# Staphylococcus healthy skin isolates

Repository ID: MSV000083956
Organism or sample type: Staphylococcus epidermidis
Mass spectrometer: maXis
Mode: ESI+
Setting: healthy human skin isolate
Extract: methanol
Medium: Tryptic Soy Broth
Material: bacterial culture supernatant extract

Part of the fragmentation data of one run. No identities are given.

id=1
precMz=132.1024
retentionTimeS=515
Product m/z,height
86.0947,330
121.9802,32
132.1038,1000
END

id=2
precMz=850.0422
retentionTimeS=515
Product m/z,height
175.1234,81
190.8933,87
266.9985,84
286.8197,84
312.2979,88
319.9296,63
320.8210,93
321.2467,82
359.9536,70
387.0091,63
393.1240,63
412.9009,68
451.9451,65
455.7501,65
473.9447,63
480.9841,79
501.9856,77
523.9450,106
544.0171,88
675.9158,79
675.9781,134
685.4326,79
807.8909,65
807.9396,205
807.9962,1000
809.0062,324
809.9922,82
850.0494,346
END

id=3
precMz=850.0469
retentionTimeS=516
Product m/z,height
154.9936,97
245.9408,88
246.9182,79
250.9189,67
254.9693,61
256.9579,56
319.9253,88
349.9223,61
355.0641,78
359.9540,71
403.3498,62
443.1285,58
445.0018,79
465.0687,90
488.4233,88
516.3298,56
543.9847,90
545.9677,103
563.9557,58
588.3834,67
661.0875,73
662.5037,64
675.9708,211
807.4072,81
808.0045,1000
809.0243,195
809.1071,70
850.0409,164
END

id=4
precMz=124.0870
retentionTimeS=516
Product m/z,height
123.0956,136
124.0879,1000
END

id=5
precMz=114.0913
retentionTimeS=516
Product m/z,height
96.0829,207
114.0922,1000
END

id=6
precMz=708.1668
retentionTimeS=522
Product m/z,height
188.8951,134
224.9242,92
233.1698,123
239.0937,82
282.0504,88
298.0832,73
299.0457,70
299.0740,88
301.0552,126
356.0703,119
359.0397,106
361.0170,112
371.1041,271
372.0852,115
373.1000,493
384.6670,106
387.0195,112
429.0439,84
431.0157,106
449.0932,75
449.2967,97
469.1876,70
506.6728,75
538.2763,95
579.9495,115
579.9920,73
655.1479,126
708.1662,1000
END

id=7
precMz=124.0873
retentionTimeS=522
Product m/z,height
81.0670,129
124.0875,1000
END

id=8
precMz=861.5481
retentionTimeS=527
Product m/z,height
163.1108,187
219.1760,212
220.1798,97
259.1828,76
309.1365,111
365.1895,101
415.1769,860
416.1728,154
417.1703,78
471.2370,559
472.2433,142
473.2449,63
527.1846,79
527.2966,1000
528.3120,256
563.2318,178
581.2330,115
583.3598,78
619.2935,154
620.3074,97
637.3002,250
638.2888,82
675.3449,222
693.3619,384
694.3596,132
731.4205,263
749.4244,395
750.4179,260
END

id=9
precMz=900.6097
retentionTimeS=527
Product m/z,height
170.9513,72
173.1187,82
175.0656,72
203.1469,52
219.1764,1000
220.1808,211
234.1967,72
241.1519,70
347.1049,68
356.0278,43
371.1046,46
466.2157,29
638.4148,48
649.2500,43
681.4259,29
738.4935,34
770.4805,68
897.4836,47
897.5566,90
898.4649,38
898.5813,147
900.6055,391
END

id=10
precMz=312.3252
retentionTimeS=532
Product m/z,height
268.8955,1000
293.2028,397
END

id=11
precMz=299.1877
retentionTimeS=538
Product m/z,height
154.0742,185
175.1202,250
195.1060,158
220.1452,188
283.2365,123
299.1843,1000
END

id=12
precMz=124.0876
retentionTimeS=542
Product m/z,height
123.0963,101
124.0431,77
124.0576,76
124.0883,1000
END
